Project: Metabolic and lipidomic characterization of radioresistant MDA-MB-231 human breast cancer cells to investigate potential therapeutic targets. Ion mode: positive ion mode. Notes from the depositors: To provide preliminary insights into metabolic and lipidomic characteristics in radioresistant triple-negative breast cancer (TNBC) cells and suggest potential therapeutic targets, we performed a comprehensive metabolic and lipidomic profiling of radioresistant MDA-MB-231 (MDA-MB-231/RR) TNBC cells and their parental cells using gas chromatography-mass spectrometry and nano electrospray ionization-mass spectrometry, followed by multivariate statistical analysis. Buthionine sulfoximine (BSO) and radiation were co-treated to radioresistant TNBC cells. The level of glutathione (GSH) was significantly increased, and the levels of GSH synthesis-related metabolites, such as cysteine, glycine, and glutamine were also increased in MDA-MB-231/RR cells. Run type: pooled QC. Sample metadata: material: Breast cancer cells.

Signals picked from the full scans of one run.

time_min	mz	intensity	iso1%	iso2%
0.03	1010.3	4.2e4	-	-
0.05	786.4	8.3e4	-	-
0.05	818.8	5.4e4	-	-
0.06	788.6	5.6e4	-	-
0.06	786.1	5.4e4	-	-
0.07	760.7	9.4e4	-	-
0.07	800.7	8.6e4	-	-
0.07	1010.8	7.1e4	-	-
0.08	800.3	5.5e4	-	-
0.08	1014.1	4.1e4	-	-
0.08	761.7	5.3e4	50	-
0.08	786.4	9.5e4	-	-
0.08	1013.5	6.1e4	-	-
0.08	1010.5	4.7e4	-	-
0.08	895.4	4.4e4	-	-
0.09	787.8	8.4e4	-	-
0.09	818.5	5.1e4	-	-
0.09	732.7	4.5e4	-	-
0.10	761.1	6.0e4	-	-
0.10	760.5	9.1e4	-	-
0.11	1010.8	7.7e4	-	-
0.12	1013.7	3.8e4	-	-
0.12	507.6	5.7e4	-	-
0.12	786.7	1.1e5	-	-
0.13	1010.9	1.1e5	-	-
0.13	594.7	4.3e4	-	-
0.13	784.6	4.1e4	-	-
0.13	720.4	4.0e4	-	-
0.13	761.7	5.7e4	-	-
0.13	578.7	4.3e4	-	-
0.13	788.2	8.3e4	-	-
0.13	785.6	4.3e4	-	-
0.13	563.1	4.7e4	-	-
0.14	786.9	1.2e5	-	-
0.14	594.8	4.2e4	-	-
0.14	804.4	3.9e4	-	-
0.14	800.8	6.7e4	-	-
0.14	720.5	4.2e4	-	-
0.14	506.6	1.3e5	-	-
0.15	1011.3	1.4e5	-	-
